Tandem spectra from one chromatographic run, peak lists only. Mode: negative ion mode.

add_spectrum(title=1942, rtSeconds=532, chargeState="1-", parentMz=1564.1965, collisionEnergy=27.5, mass=[109.1068, 114.6368, 216.1504, 236.6395, 275.4900, 330.6438, 424.5819, 515.8475, 520.2535, 596.1580, 605.1786, 606.4204, 722.6172, 846.7624], rel=[6, 7, 8, 8, 10, 9, 11, 11, 11, 12, 12, 13, 100, 14])

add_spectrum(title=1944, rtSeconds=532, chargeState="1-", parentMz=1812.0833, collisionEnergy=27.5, mass=[129.3674, 161.8136, 187.8150, 300.9235, 332.6158, 951.7095, 1077.6494, 1131.4949, 1233.2566, 1289.0471], rel=[53, 52, 53, 66, 81, 91, 87, 94, 100, 88])

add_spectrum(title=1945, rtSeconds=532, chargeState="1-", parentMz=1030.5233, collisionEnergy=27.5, mass=[91.9722, 91.9781, 112.9874, 147.0032, 168.0277, 189.0143, 259.1788, 628.4567], rel=[25, 31, 100, 13, 14, 12, 11, 15])

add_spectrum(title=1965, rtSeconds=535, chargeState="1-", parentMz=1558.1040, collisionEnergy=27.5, mass=[132.7151, 170.3426, 227.9402, 253.2183, 255.2335, 273.3144, 303.2329, 310.7463, 766.5363, 774.5702], rel=[20, 21, 31, 47, 69, 29, 100, 29, 52, 40])

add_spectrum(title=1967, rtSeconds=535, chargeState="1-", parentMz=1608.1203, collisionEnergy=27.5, mass=[168.0443, 224.0699, 255.2061, 255.2334, 259.2443, 303.1823, 303.2332, 462.3003, 480.3106, 494.2823, 709.9988, 766.5402], rel=[3, 2, 1, 40, 6, 1, 100, 2, 11, 1, 1, 33])

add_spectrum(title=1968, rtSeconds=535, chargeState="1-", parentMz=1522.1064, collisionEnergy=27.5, mass=[109.9242, 152.9966, 155.4364, 171.7172, 241.2178, 244.5102, 287.2853, 288.2928, 335.0485, 377.2082, 469.2587, 511.5508, 739.5382, 740.5480], rel=[2, 6, 2, 2, 31, 3, 2, 100, 2, 4, 3, 2, 4, 43])

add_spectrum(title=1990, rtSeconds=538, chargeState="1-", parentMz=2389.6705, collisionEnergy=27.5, mass=[201.5724, 255.2326, 298.8194, 303.2328, 433.7144, 457.4142, 483.2314, 555.6400, 766.5387, 1091.2842, 1475.9310, 1503.0654, 2014.7883, 2049.2434], rel=[12, 32, 12, 100, 13, 14, 15, 15, 60, 18, 20, 19, 19, 22])

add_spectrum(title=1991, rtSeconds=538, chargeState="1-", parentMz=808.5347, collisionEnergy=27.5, mass=[91.9743, 152.9972, 171.0067, 241.2177, 288.2682, 288.2928, 288.3249, 335.1735, 390.0877, 558.8187, 740.5469], rel=[28, 9, 5, 35, 2, 100, 5, 4, 3, 4, 29])

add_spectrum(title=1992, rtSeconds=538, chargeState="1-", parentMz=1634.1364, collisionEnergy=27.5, mass=[255.2331, 256.2359, 259.2430, 281.2490, 303.2332, 304.2365, 480.3135, 668.8503, 692.4775, 766.5420, 767.5483, 792.5540, 793.5609, 1008.2980], rel=[19, 3, 7, 22, 100, 27, 6, 4, 4, 15, 7, 9, 8, 4])

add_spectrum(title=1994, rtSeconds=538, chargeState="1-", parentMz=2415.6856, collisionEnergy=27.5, mass=[191.3524, 255.2358, 265.0741, 281.2475, 300.0808, 302.1878, 303.2333, 304.2371, 358.4965, 480.3121, 766.5444, 792.5589, 1741.8358, 2093.4380], rel=[11, 23, 12, 16, 15, 14, 100, 15, 12, 16, 46, 31, 19, 20])

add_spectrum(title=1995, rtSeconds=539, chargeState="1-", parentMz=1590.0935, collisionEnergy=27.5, mass=[129.3939, 142.7640, 217.4865, 235.8207, 241.2173, 267.0843, 282.4108, 288.2925, 434.6017, 740.5463, 1308.5796], rel=[9, 9, 11, 14, 30, 12, 14, 97, 18, 100, 18])

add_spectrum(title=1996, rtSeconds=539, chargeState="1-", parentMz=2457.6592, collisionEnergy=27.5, mass=[173.9191, 174.3740, 192.9898, 312.3954, 320.7060, 326.5369, 504.6626, 733.8475, 775.3680, 1676.8656], rel=[47, 42, 45, 50, 56, 58, 61, 78, 73, 100])

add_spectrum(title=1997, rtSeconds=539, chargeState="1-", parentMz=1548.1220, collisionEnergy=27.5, mass=[112.5091, 116.9565, 122.3587, 241.2188, 288.2928, 740.5468, 1158.5731, 1348.0471], rel=[10, 11, 11, 32, 100, 38, 13, 13])

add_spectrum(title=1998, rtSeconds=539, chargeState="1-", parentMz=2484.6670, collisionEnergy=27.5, mass=[203.5117, 289.8034, 297.5288, 303.2310, 439.3794, 444.5634, 506.8328, 657.0843, 983.5401, 1043.5375, 2287.4084], rel=[42, 49, 51, 100, 49, 48, 48, 52, 59, 59, 87])

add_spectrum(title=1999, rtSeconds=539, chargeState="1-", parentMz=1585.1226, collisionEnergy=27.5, mass=[127.0481, 154.1286, 157.1087, 190.6138, 253.2169, 255.2337, 267.4863, 281.2482, 303.2325, 304.2355, 418.6548, 425.2135, 1070.7554, 1145.2708], rel=[21, 24, 24, 27, 44, 46, 31, 57, 100, 53, 36, 38, 57, 45])

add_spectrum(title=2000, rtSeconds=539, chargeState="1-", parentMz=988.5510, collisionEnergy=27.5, mass=[91.9762, 112.9869, 146.1853, 292.9641, 577.1171, 728.2908, 807.3278], rel=[40, 100, 10, 8, 9, 10, 12])

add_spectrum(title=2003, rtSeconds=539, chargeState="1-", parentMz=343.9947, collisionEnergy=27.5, mass=[91.9762, 103.9214, 117.0012, 206.1306, 256.0144, 300.0054, 343.9953], rel=[34, 28, 24, 32, 27, 100, 51])

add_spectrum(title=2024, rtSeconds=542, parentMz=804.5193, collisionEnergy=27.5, mass=[168.0443, 224.0703, 255.2335, 256.2368, 257.2398, 279.2332, 280.2365, 281.2396, 282.2508, 283.2430, 327.2330, 481.3156, 494.2891, 744.5477], rel=[6, 4, 37, 32, 12, 96, 100, 41, 4, 11, 17, 5, 4, 10])

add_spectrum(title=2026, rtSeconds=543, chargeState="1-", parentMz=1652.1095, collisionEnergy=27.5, mass=[142.5220, 203.2996, 222.8742, 310.7007, 372.1086, 692.5468], rel=[64, 79, 74, 82, 86, 100])

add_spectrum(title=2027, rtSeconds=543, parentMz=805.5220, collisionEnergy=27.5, mass=[91.9764, 255.2334, 256.2372, 257.2388, 279.2332, 280.2366, 281.2395, 282.2428, 283.2437, 284.2471, 327.2324, 328.2382, 495.2911, 745.5485], rel=[13, 24, 36, 13, 72, 100, 54, 17, 12, 10, 17, 17, 6, 15])

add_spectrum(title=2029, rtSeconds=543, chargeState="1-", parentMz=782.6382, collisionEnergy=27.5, mass=[74.0234, 78.9600, 91.9771, 139.1382, 139.8947, 139.9068, 160.0925, 168.0446, 363.3828, 601.7651, 722.6170], rel=[8, 8, 63, 8, 8, 8, 8, 31, 9, 10, 100])

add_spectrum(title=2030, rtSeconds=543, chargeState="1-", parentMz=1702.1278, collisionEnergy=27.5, mass=[126.3514, 129.6610, 220.1424, 295.4527, 459.2968, 534.8348, 539.8088, 846.9929, 943.6512, 1026.4919, 1215.0083], rel=[48, 59, 66, 71, 91, 78, 92, 96, 86, 100, 99])

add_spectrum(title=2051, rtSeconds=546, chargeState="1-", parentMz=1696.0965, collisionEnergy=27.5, mass=[133.5334, 140.9440, 163.1244, 168.7157, 175.2731, 269.6959, 326.1447, 420.1078, 445.6971, 480.2849, 579.4462, 988.5664, 1514.7445], rel=[47, 53, 47, 50, 57, 73, 65, 74, 96, 80, 93, 100, 98])

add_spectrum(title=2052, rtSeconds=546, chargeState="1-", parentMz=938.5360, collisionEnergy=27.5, mass=[72.0842, 91.9781, 112.9872, 173.1190, 288.2921, 666.7704], rel=[5, 13, 100, 6, 8, 7])

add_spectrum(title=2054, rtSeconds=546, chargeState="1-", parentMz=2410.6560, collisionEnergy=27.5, mass=[279.2353, 313.5877, 406.0677, 802.2765, 1045.2676, 1343.6610], rel=[60, 55, 75, 70, 77, 100])

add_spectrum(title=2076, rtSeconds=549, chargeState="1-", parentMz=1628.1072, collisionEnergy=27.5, mass=[112.9872, 150.4210, 198.3715, 205.1917, 224.6642, 240.5329, 255.2350, 279.2336, 357.2106, 436.6600, 517.7787, 616.0953, 742.5445, 1198.7953], rel=[100, 7, 6, 7, 7, 7, 9, 41, 9, 8, 9, 9, 29, 11])

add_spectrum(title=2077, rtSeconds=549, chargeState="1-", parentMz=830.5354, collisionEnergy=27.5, mass=[78.9595, 91.9761, 177.1664, 279.2331, 280.2365, 281.2448, 282.2516, 283.2424, 327.2334, 401.2460, 507.3318, 520.3038, 669.4979, 770.5654], rel=[5, 16, 5, 100, 91, 55, 34, 34, 50, 5, 6, 15, 5, 7])

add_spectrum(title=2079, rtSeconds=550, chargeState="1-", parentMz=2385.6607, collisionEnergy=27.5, mass=[255.2330, 279.2325, 357.0498, 742.5400], rel=[20, 100, 26, 80])

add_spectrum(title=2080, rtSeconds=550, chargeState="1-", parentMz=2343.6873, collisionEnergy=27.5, mass=[255.2337, 279.2330, 281.2470, 284.1522, 303.2329, 368.0772, 742.5416, 768.5560, 1200.5803, 1480.7145, 1738.2758, 1855.9913, 1860.8143, 2281.1643], rel=[39, 100, 10, 7, 23, 8, 36, 12, 11, 10, 11, 12, 12, 11])

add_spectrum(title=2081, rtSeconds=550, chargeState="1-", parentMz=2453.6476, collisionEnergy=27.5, mass=[279.2330, 315.6771, 320.8015, 481.3264, 544.6928, 742.5432, 817.4443, 827.3187, 900.6141, 1299.2075, 1395.2094, 1914.9794, 1958.6804], rel=[52, 59, 57, 58, 56, 85, 58, 68, 100, 70, 70, 85, 68])

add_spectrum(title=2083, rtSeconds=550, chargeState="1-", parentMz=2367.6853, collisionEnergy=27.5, mass=[163.0168, 165.7006, 179.9990, 255.2331, 279.2335, 303.2330, 440.1180, 712.3063, 742.5438, 792.5450, 1577.4644, 2294.6357], rel=[17, 13, 14, 27, 100, 39, 20, 20, 46, 28, 25, 29])

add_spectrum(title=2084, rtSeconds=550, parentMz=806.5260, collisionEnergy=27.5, mass=[91.9727, 91.9791, 197.1945, 255.2343, 256.2363, 257.2386, 258.2418, 279.2332, 280.2363, 281.2392, 282.2426, 303.2336, 328.2368], rel=[31, 18, 10, 31, 30, 27, 12, 74, 100, 75, 32, 13, 13])

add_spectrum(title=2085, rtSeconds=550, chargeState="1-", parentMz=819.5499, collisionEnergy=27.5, mass=[61.9883, 91.9717, 91.9767, 107.8923, 205.1684, 231.2576, 251.2251, 279.2333, 280.2353, 750.9214], rel=[100, 9, 34, 8, 10, 8, 9, 19, 12, 9])

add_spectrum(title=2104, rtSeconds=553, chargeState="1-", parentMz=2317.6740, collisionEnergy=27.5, mass=[168.0434, 178.0943, 206.3993, 255.2334, 279.2332, 280.2363, 450.8890, 453.4541, 480.3087, 742.5392, 743.5392, 748.6719, 770.7611, 2197.9500], rel=[2, 2, 2, 35, 100, 8, 2, 3, 7, 54, 8, 3, 3, 3])

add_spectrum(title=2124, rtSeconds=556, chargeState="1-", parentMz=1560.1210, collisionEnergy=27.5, mass=[168.0441, 224.0714, 255.2334, 279.2332, 337.8878, 480.3100, 676.6191, 742.5404, 1090.7389, 1541.8026], rel=[1, 1, 34, 100, 1, 7, 1, 35, 1, 2])

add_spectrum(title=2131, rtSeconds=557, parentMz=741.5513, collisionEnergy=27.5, mass=[60.9259, 70.9714, 91.9764, 152.9978, 212.0138, 241.2189, 242.2220, 244.2960, 288.2930, 289.2954, 310.8391], rel=[14, 14, 64, 22, 15, 34, 30, 14, 91, 100, 17])

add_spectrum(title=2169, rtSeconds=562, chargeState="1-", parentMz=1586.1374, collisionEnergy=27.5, mass=[159.7960, 161.3226, 198.6077, 217.8756, 235.1182, 255.2329, 279.2331, 280.2355, 281.2489, 282.2518, 742.5424, 743.5455, 768.5626, 769.5580], rel=[3, 3, 3, 3, 3, 19, 100, 26, 21, 6, 11, 11, 11, 10])

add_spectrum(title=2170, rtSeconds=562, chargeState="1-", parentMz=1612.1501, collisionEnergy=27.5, mass=[129.5894, 132.5778, 143.1665, 149.4878, 181.5435, 250.7141, 279.2332, 281.2480, 307.0964, 399.3125, 768.5563, 842.0001], rel=[5, 5, 4, 5, 6, 6, 100, 34, 6, 8, 39, 9])

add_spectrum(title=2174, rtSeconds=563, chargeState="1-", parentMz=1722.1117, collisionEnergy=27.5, mass=[132.5951, 173.0134, 208.7178, 252.5985, 274.1142, 317.4850, 360.9174, 610.7226, 1672.7532], rel=[42, 44, 56, 51, 60, 55, 58, 80, 100])

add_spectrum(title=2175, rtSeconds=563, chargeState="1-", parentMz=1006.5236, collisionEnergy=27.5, mass=[91.9742, 102.0132, 112.9872, 180.9743, 191.1016, 192.0432, 343.3110, 686.4190, 772.4180, 777.8085, 823.0129, 868.5959], rel=[28, 5, 100, 11, 5, 6, 7, 6, 6, 6, 7, 9])

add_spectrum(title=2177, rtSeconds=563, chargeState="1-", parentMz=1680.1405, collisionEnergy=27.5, mass=[142.0208, 162.3899, 228.2068, 276.5878, 281.2466, 303.4033, 594.1384, 1248.5825], rel=[65, 49, 66, 65, 73, 67, 86, 100])

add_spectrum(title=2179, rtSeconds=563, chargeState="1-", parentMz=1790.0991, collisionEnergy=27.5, mass=[135.1581, 138.8106, 150.3500, 209.7124, 561.6702, 963.8430], rel=[47, 53, 47, 56, 87, 100])

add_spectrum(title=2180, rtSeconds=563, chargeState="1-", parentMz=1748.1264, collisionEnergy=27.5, mass=[130.0735, 131.0458, 154.8973, 469.9534, 1059.1230, 1217.1407], rel=[45, 41, 51, 81, 100, 95])

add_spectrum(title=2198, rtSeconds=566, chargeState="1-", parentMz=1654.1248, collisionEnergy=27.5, mass=[182.7366, 270.1774, 277.7962, 280.1413, 315.6295, 347.6644, 747.3625, 915.2552], rel=[67, 79, 79, 79, 78, 79, 100, 96])

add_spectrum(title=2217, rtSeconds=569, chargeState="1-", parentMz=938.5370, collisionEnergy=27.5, mass=[91.9751, 112.9869, 159.9149, 253.9577, 411.1934, 454.1780, 645.4945, 723.0064, 776.9289, 797.0935], rel=[34, 100, 9, 9, 9, 9, 10, 9, 10, 10])

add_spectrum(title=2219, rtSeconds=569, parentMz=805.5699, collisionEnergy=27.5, mass=[76.9945, 91.9739, 116.9846, 131.8447, 184.0701, 209.2531, 216.0128, 255.2338, 256.2359, 279.2335, 280.2358, 281.2391, 288.2931, 780.0481], rel=[16, 78, 16, 17, 20, 17, 18, 29, 37, 100, 88, 44, 56, 20])

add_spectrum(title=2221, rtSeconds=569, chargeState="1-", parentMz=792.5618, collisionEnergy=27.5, mass=[91.9730, 91.9789, 93.0210, 244.0786, 255.2331, 279.2336, 285.2591, 303.2332, 322.2324, 329.2487, 703.1071, 762.5295], rel=[38, 34, 14, 16, 96, 100, 31, 38, 17, 89, 19, 20])

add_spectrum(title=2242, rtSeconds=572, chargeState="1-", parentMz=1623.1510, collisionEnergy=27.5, mass=[112.9867, 147.7763, 166.6502, 254.7222, 269.6704, 277.0074, 541.9888, 1504.7037], rel=[100, 32, 41, 45, 46, 49, 61, 81])

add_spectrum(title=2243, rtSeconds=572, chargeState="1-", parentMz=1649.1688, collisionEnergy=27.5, mass=[113.6073, 135.5118, 167.0162, 180.9331, 188.3061, 205.0811, 218.8648, 247.3301, 368.8575, 554.4323, 778.6989, 861.9203, 1283.8854], rel=[45, 56, 54, 49, 56, 60, 60, 60, 80, 80, 91, 83, 100])

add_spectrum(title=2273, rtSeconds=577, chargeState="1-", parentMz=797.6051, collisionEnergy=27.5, mass=[91.9717, 91.9780, 168.0435, 224.0701, 241.2177, 288.2925, 466.2937, 737.5834], rel=[1, 1, 2, 2, 32, 100, 5, 6])

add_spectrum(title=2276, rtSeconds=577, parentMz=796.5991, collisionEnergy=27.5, mass=[91.9717, 91.9782, 168.0444, 224.0703, 241.2178, 286.2816, 287.2864, 466.2960, 736.5745], rel=[2, 3, 3, 2, 34, 1, 100, 4, 5])

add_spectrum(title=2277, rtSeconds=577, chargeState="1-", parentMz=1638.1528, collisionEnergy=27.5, mass=[152.9967, 223.0020, 241.0120, 283.2644, 297.0387, 303.2331, 419.2570, 581.3127, 599.3195, 601.2831, 885.5510, 885.7267, 886.5557, 1143.4305], rel=[5, 5, 22, 20, 4, 27, 13, 12, 3, 4, 100, 4, 4, 3])

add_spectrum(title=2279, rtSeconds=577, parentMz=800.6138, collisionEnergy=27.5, mass=[91.9714, 91.9776, 158.8320, 241.2175, 242.2216, 243.2234, 288.2925, 289.2961, 290.2985, 291.3018, 715.0137, 739.6047, 740.5847, 778.7833], rel=[8, 22, 4, 36, 31, 15, 63, 100, 59, 14, 4, 4, 8, 5])

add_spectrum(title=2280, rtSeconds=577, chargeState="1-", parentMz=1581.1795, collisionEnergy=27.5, mass=[134.3436, 177.8788, 241.2177, 243.0328, 253.4330, 255.2329, 279.2335, 288.2928, 305.2487, 553.1213, 554.4243, 737.5862, 768.5601, 826.9450], rel=[7, 7, 36, 7, 10, 28, 10, 93, 100, 10, 10, 38, 35, 10])

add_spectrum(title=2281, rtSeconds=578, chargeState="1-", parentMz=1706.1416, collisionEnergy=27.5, mass=[128.5412, 152.9968, 188.5833, 223.0029, 241.0123, 282.6133, 283.2655, 303.2338, 354.5319, 403.4880, 419.2556, 581.3094, 623.3535, 885.5507], rel=[4, 4, 4, 5, 14, 4, 23, 24, 4, 5, 15, 13, 6, 100])

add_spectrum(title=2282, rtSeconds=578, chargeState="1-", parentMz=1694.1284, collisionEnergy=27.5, mass=[201.5760, 206.1798, 241.0126, 281.5838, 283.2652, 303.2324, 304.2368, 307.3572, 419.2595, 432.1256, 785.8566, 885.5491, 886.5520, 969.5297], rel=[9, 10, 39, 10, 46, 38, 15, 11, 27, 12, 13, 100, 79, 14])

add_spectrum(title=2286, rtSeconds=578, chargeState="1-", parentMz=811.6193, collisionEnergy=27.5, mass=[59.0140, 91.9742, 241.2187, 261.0104, 288.2927, 303.2332, 304.2355, 331.3388, 333.0060, 466.2937, 635.0433, 737.5903], rel=[5, 18, 34, 5, 100, 14, 8, 5, 5, 9, 5, 6])

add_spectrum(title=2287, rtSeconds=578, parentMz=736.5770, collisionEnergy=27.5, mass=[79.0499, 91.9710, 91.9764, 176.9197, 241.2181, 276.0627, 287.2862, 342.8735, 394.8004, 437.1696, 451.0997, 571.7667, 571.8730], rel=[3, 4, 14, 3, 31, 5, 100, 4, 4, 4, 4, 4, 4])

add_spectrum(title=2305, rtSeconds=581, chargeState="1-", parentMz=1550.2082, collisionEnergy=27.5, mass=[187.9906, 192.7204, 224.0690, 241.2184, 266.2949, 280.0564, 287.2879, 288.2924, 466.2965, 596.5854, 667.9503, 737.5801], rel=[4, 4, 4, 28, 4, 5, 7, 100, 8, 6, 7, 34])

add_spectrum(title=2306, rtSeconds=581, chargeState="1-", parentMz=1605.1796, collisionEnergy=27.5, mass=[121.1317, 231.0909, 241.2171, 255.2346, 277.7113, 288.2932, 329.2501, 380.1688, 418.1239, 735.7490, 737.5839, 792.5610, 1195.9612, 1434.0741], rel=[16, 17, 28, 21, 18, 100, 81, 19, 23, 23, 29, 35, 28, 27])

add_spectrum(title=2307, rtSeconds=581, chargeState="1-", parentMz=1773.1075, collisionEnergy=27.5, mass=[152.9966, 241.0131, 283.2632, 284.2691, 303.2333, 304.2370, 419.2580, 550.1826, 581.3109, 885.5505, 886.5557, 1066.2311, 1302.0889, 1567.4778], rel=[7, 31, 28, 5, 40, 7, 14, 7, 15, 100, 35, 9, 8, 8])

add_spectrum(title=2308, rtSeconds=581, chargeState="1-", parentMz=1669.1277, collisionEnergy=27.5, mass=[241.0125, 283.2644, 303.2333, 317.1292, 419.2614, 462.6259, 581.3095, 756.0517, 801.1748, 860.4401, 885.5516, 886.5573, 938.8373, 1458.2363], rel=[28, 39, 36, 9, 15, 10, 18, 11, 12, 12, 100, 64, 11, 13])

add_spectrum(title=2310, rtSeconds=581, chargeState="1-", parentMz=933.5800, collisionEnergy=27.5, mass=[91.9755, 112.9870, 167.8319, 243.0402, 410.7681, 623.3970], rel=[55, 100, 7, 6, 6, 8])

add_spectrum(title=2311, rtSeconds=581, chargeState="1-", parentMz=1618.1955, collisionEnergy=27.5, mass=[112.9869, 145.3957, 190.7908, 242.1264, 298.2905, 542.2790, 603.8765], rel=[100, 32, 31, 31, 38, 38, 45])

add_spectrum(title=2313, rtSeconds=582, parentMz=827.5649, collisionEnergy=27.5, mass=[91.9728, 91.9792, 106.0870, 235.0186, 255.2331, 256.2359, 303.2323, 304.2362], rel=[100, 50, 10, 12, 23, 17, 46, 42])

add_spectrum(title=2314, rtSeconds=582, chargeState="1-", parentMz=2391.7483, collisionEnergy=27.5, mass=[220.0072, 241.0121, 283.2643, 436.8081, 702.1432, 885.5422, 886.5579, 1114.9155, 1506.8030, 1534.2218], rel=[19, 16, 29, 21, 23, 100, 28, 26, 28, 23])

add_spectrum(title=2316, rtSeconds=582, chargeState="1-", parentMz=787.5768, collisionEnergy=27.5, mass=[63.0212, 91.9738, 241.2178, 288.2927, 359.9034, 504.6775, 636.9564], rel=[8, 11, 35, 100, 9, 9, 11])

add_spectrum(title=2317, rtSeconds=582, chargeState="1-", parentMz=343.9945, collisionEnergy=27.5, mass=[57.9188, 68.9588, 86.0337, 91.9734, 145.1161, 227.9846, 245.9929, 256.0163, 300.0067, 343.9955], rel=[29, 23, 25, 74, 26, 31, 38, 57, 100, 77])

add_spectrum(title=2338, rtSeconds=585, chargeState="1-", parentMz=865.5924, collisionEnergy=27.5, mass=[71.0206, 78.0066, 91.9744, 91.9795, 100.0422, 107.8582, 112.9871, 176.0887, 244.1817, 288.2932, 444.1924], rel=[3, 3, 13, 4, 3, 3, 100, 3, 4, 3, 4])

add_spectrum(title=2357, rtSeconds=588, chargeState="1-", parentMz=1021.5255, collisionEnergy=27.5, mass=[84.0533, 91.9769, 92.8733, 179.8937, 241.0124, 283.2649, 294.7847, 303.2343, 320.8814, 419.2587, 581.3098, 797.1533, 885.5516, 915.4589], rel=[13, 58, 14, 19, 45, 66, 15, 58, 15, 28, 27, 18, 100, 18])

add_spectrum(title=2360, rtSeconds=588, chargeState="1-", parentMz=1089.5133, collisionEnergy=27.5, mass=[91.9725, 91.9785, 98.1370, 157.9415, 159.1550, 241.0127, 283.2645, 633.7591, 885.5543], rel=[53, 33, 16, 18, 18, 20, 26, 21, 100])

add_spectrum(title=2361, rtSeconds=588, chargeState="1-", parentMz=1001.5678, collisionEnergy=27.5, mass=[91.9729, 91.9791, 112.9871, 246.1607, 358.7917, 463.8390, 772.5480, 915.9088], rel=[26, 18, 100, 8, 8, 8, 8, 10])

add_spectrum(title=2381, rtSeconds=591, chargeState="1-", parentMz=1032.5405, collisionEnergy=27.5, mass=[91.9738, 94.0459, 112.9872, 181.9651, 308.9678], rel=[51, 11, 100, 10, 9])

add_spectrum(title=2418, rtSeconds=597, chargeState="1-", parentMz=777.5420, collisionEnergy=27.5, mass=[91.9760, 115.9817, 151.8912, 241.2172, 288.2925, 316.9496, 354.3344, 390.9896, 438.2613, 453.1013, 629.0403, 709.5553, 744.7598], rel=[17, 5, 5, 30, 100, 5, 4, 4, 7, 4, 5, 5, 4])

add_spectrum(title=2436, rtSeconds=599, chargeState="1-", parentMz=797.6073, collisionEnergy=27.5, mass=[91.9720, 91.9781, 168.0441, 224.0696, 241.2177, 287.2881, 288.2928, 466.2958, 737.5834], rel=[1, 1, 2, 2, 33, 1, 100, 3, 6])

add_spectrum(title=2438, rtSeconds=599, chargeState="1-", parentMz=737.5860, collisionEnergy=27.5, mass=[64.0419, 65.9150, 72.0815, 91.9723, 91.9783, 241.2182, 288.2927], rel=[3, 3, 4, 6, 8, 33, 100])

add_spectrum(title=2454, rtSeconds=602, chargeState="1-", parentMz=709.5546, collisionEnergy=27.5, mass=[91.9731, 140.0136, 196.0392, 241.2180, 241.2421, 287.2878, 288.2645, 288.2928, 372.6967, 425.4123, 438.2641, 654.6469], rel=[4, 3, 2, 34, 2, 2, 1, 100, 1, 1, 3, 1])

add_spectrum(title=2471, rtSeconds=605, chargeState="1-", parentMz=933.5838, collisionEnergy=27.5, mass=[69.9037, 91.9734, 112.9872, 171.2211, 381.7884, 439.1188, 698.5591], rel=[13, 67, 100, 17, 17, 18, 21])

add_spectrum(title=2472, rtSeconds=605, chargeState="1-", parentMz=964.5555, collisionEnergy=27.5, mass=[91.9744, 112.9869, 436.1138, 939.0496], rel=[30, 100, 17, 18])

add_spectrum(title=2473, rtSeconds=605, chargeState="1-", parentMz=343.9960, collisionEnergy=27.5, mass=[69.9918, 90.0726, 91.9239, 91.9765, 137.1301, 138.8926, 256.0161, 300.0059, 300.2642, 343.9983], rel=[20, 23, 20, 38, 25, 24, 51, 100, 25, 65])

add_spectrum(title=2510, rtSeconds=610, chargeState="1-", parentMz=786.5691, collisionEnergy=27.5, mass=[91.9720, 91.9778, 168.0444, 182.0571, 279.2329, 283.2632, 305.1659, 356.9053, 464.3191, 481.2230], rel=[10, 14, 6, 5, 100, 7, 5, 5, 7, 6])

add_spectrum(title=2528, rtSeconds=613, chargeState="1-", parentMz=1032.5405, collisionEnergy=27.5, mass=[91.9768, 108.9681, 112.9871, 127.1133, 328.6522, 780.9403, 921.1132], rel=[23, 5, 100, 5, 5, 6, 6])

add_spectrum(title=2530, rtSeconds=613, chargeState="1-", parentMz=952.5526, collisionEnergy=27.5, mass=[91.9757, 112.9874, 122.9775, 218.8859, 265.1778, 269.9549, 527.5686], rel=[36, 100, 7, 8, 8, 8, 9])

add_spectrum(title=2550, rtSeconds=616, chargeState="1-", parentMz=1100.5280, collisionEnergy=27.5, mass=[91.9720, 91.9781, 94.8728, 112.9872, 180.9741, 209.0007, 248.9616, 407.3776, 497.2338, 773.3198, 890.6947, 942.6141], rel=[11, 21, 7, 100, 24, 7, 11, 7, 7, 7, 8, 7])

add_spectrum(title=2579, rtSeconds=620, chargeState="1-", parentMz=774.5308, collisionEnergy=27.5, mass=[91.9708, 91.9771, 102.9132, 125.8762, 174.1164, 241.1905, 249.8005, 255.2328, 281.2490], rel=[9, 27, 4, 5, 5, 6, 5, 38, 100])

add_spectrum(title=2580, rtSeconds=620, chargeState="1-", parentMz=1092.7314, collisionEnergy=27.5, mass=[91.9774, 98.9804, 184.2223, 190.9306, 219.8316, 502.4678, 505.6786, 531.3527, 575.3402, 732.4393, 845.6740], rel=[100, 25, 24, 27, 25, 30, 30, 63, 70, 35, 31])

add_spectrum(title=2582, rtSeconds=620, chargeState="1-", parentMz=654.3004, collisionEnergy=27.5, mass=[65.9326, 91.9729, 136.9110, 175.8163, 180.9008, 292.9513, 320.2386, 322.3732, 336.3108, 485.8232, 650.4073], rel=[21, 69, 79, 26, 100, 25, 24, 24, 30, 26, 27])

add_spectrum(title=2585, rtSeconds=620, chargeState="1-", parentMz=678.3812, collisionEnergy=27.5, mass=[91.9782, 160.9922, 173.8706, 182.7988, 204.9449, 521.5170, 532.6108, 538.4802], rel=[100, 56, 52, 60, 75, 62, 52, 55])

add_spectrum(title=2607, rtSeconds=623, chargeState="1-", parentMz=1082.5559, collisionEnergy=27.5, mass=[77.1075, 91.9723, 91.9781, 95.0968, 108.9697, 112.9872, 120.0786, 180.9744, 220.1041, 265.7556, 386.7212, 494.0105, 513.4105, 742.3583], rel=[3, 6, 7, 3, 3, 100, 3, 6, 3, 3, 3, 3, 3, 4])

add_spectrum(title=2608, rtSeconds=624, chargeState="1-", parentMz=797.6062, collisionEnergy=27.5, mass=[70.9508, 91.9748, 241.2178, 248.1983, 288.2929, 321.7043], rel=[4, 27, 33, 5, 100, 4])

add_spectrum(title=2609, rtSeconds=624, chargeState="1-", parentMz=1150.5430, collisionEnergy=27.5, mass=[91.9753, 105.0243, 112.9874, 180.8388, 180.9741, 248.9613, 292.0736, 457.3143, 516.1138, 654.0606, 779.3964, 964.1701], rel=[31, 6, 100, 6, 13, 9, 8, 7, 7, 8, 9, 8])

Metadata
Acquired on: Thermo Q Exactive Orbitrap
Run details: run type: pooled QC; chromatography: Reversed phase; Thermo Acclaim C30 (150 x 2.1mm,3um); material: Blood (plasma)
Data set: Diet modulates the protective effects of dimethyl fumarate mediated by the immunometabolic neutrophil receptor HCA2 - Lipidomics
